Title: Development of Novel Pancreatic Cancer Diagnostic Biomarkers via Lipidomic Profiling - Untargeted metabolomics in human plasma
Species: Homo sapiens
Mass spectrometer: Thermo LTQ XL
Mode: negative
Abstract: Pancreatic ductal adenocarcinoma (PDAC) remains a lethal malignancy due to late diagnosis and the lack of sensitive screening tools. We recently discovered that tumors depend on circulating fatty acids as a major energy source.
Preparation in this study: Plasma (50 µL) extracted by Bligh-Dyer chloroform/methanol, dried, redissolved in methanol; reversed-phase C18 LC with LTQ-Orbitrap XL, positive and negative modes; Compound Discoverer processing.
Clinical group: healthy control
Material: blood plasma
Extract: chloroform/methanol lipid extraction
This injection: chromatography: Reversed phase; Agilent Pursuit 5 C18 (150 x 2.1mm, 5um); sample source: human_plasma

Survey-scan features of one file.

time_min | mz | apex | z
7.74 | 778.556 | 1.7e4 | 1
7.74 | 91.004 | 1.0e4 | -
7.74 | 250.144 | 1.0e4 | -
7.76 | 878.587 | 3.2e4 | 1
7.84 | 102.976 | 2.0e4 | -
7.89 | 804.572 | 9.6e4 | 1
8.03 | 854.587 | 6.0e4 | 1
8.08 | 180.972 | 1.8e4 | -
8.08 | 218.971 | 1.1e4 | -
8.19 | 830.586 | 9.2e4 | -
8.19 | 102.975 | 1.7e4 | -
8.27 | 831.590 | 4.4e4 | 1
8.42 | 174.955 | 1.0e4 | -
8.43 | 248.959 | 9.6e4 | -
8.43 | 316.946 | 3.9e4 | -
8.45 | 102.957 | 1.7e4 | -
8.46 | 118.992 | 1.6e4 | -
8.49 | 750.540 | 1.2e4 | -
8.56 | 856.602 | 6.2e4 | 1
8.58 | 172.966 | 1.2e4 | -
8.79 | 248.959 | 1.7e5 | -
8.79 | 180.972 | 1.3e5 | -
8.79 | 316.946 | 7.3e4 | -
8.79 | 238.931 | 2.0e4 | -
8.79 | 343.993 | 2.0e4 | -
8.79 | 306.918 | 1.4e4 | -
8.79 | 174.955 | 1.3e4 | -
8.79 | 170.944 | 1.1e4 | -
8.81 | 102.957 | 2.6e4 | -
8.81 | 384.933 | 2.4e4 | -
8.81 | 113.989 | 1.1e4 | -
8.82 | 157.011 | 1.7e4 | -
8.93 | 803.624 | 6.2e4 | 1
9.04 | 172.966 | 1.1e4 | -
9.06 | 218.971 | 1.8e4 | -
9.13 | 832.602 | 5.1e4 | 1
9.14 | 829.639 | 2.7e4 | 1
9.24 | 855.655 | 3.9e4 | 1
9.32 | 638.569 | 1.1e4 | -
9.51 | 104.954 | 1.2e4 | -
9.57 | 249.962 | 1.1e4 | -
9.68 | 817.639 | 2.1e4 | -
9.96 | 843.655 | 2.6e4 | 1
10.02 | 113.989 | 1.7e4 | -
10.02 | 104.954 | 1.5e4 | -
10.08 | 157.011 | 1.6e4 | -
10.25 | 102.957 | 4.7e4 | -
10.27 | 316.946 | 1.3e5 | -
10.27 | 384.933 | 5.7e4 | -
10.27 | 238.931 | 3.8e4 | -
10.27 | 452.921 | 2.0e4 | -
10.27 | 129.975 | 1.8e4 | -
10.28 | 248.959 | 2.7e5 | -
10.28 | 180.972 | 2.0e5 | -
10.28 | 306.918 | 2.7e4 | -
10.28 | 170.944 | 1.7e4 | -
10.28 | 242.942 | 1.4e4 | -
10.31 | 174.955 | 2.7e4 | -
10.45 | 831.654 | 5.1e4 | 1
10.50 | 857.670 | 5.9e4 | 1
10.50 | 110.984 | 3.2e4 | -
10.50 | 250.144 | 9.6e3 | -
10.52 | 118.992 | 1.3e4 | -
10.60 | 218.971 | 1.3e4 | -
10.94 | 666.600 | 2.2e4 | -
10.97 | 692.616 | 1.9e4 | -
11.07 | 113.989 | 1.6e4 | -
11.09 | 240.928 | 1.3e4 | -
11.29 | 242.942 | 1.7e4 | -
11.31 | 692.616 | 2.3e4 | -
11.31 | 104.954 | 1.9e4 | -
11.53 | 162.982 | 2.8e4 | -
11.53 | 157.011 | 2.3e4 | -
11.53 | 110.984 | 2.2e4 | -
11.53 | 218.971 | 1.5e4 | -
11.55 | 845.670 | 4.6e4 | 1
11.55 | 343.993 | 1.4e4 | -
11.96 | 680.616 | 2.4e4 | -
12.12 | 452.921 | 3.3e4 | -
12.12 | 129.975 | 2.7e4 | -
12.12 | 242.943 | 2.1e4 | -
12.12 | 113.989 | 1.8e4 | -
12.21 | 249.963 | 1.4e4 | -
12.34 | 170.944 | 2.5e4 | -
12.34 | 104.954 | 2.1e4 | -
12.34 | 374.905 | 1.8e4 | -
12.34 | 240.928 | 1.7e4 | -
12.40 | 113.989 | 1.5e4 | -
12.57 | 859.686 | 4.5e4 | 1
12.57 | 110.984 | 1.8e4 | -
12.57 | 218.971 | 1.5e4 | -
13.06 | 240.928 | 1.7e4 | -
13.16 | 694.631 | 6.9e4 | 1
13.16 | 240.928 | 1.8e4 | -
13.26 | 374.905 | 2.0e4 | -
13.36 | 249.963 | 1.7e4 | -
13.63 | 113.989 | 2.0e4 | -
13.79 | 249.963 | 1.3e4 | -
14.14 | 240.928 | 1.2e4 | -
14.24 | 157.011 | 1.7e4 | -
14.70 | 249.962 | 1.5e4 | -
15.10 | 162.982 | 1.9e4 | -
15.11 | 249.962 | 1.7e4 | -
15.41 | 162.982 | 1.9e4 | -
15.41 | 249.962 | 1.8e4 | -
16.06 | 162.982 | 1.8e4 | -
16.30 | 306.918 | 5.8e4 | -
16.30 | 170.944 | 3.6e4 | -
16.30 | 162.982 | 2.8e4 | -
16.30 | 374.905 | 2.8e4 | -
16.30 | 104.954 | 2.7e4 | -
16.30 | 240.928 | 2.4e4 | -
16.49 | 162.982 | 1.9e4 | -
17.10 | 139.007 | 2.6e4 | -
17.29 | 343.993 | 3.1e4 | -
17.43 | 452.921 | 7.1e4 | -
17.47 | 316.946 | 3.9e5 | -
17.47 | 384.933 | 1.8e5 | -
17.48 | 113.989 | 3.5e4 | -
17.54 | 294.952 | 5.3e4 | -
17.55 | 226.965 | 9.9e4 | -
17.57 | 158.978 | 1.3e5 | -
17.58 | 378.917 | 8.8e4 | -
17.66 | 128.975 | 7.0e4 | -
17.90 | 343.993 | 5.8e4 | -
18.24 | 378.916 | 4.9e4 | -
18.31 | 164.927 | 5.7e4 | -
18.32 | 190.928 | 5.4e4 | -
18.46 | 378.916 | 6.1e4 | -
18.52 | 91.004 | 2.8e5 | -
18.57 | 164.927 | 4.7e4 | -
18.64 | 378.916 | 5.6e4 | -
18.77 | 91.004 | 3.2e5 | -
18.77 | 190.928 | 5.6e4 | -
18.82 | 378.916 | 5.6e4 | -
18.89 | 140.986 | 6.0e4 | -
18.93 | 226.965 | 6.1e4 | -
19.09 | 91.004 | 4.7e5 | -
19.30 | 164.927 | 5.7e4 | -
19.56 | 91.004 | 3.1e5 | -
19.57 | 190.928 | 5.1e4 | -
19.58 | 89.024 | 7.9e4 | -
19.87 | 190.928 | 4.8e4 | -
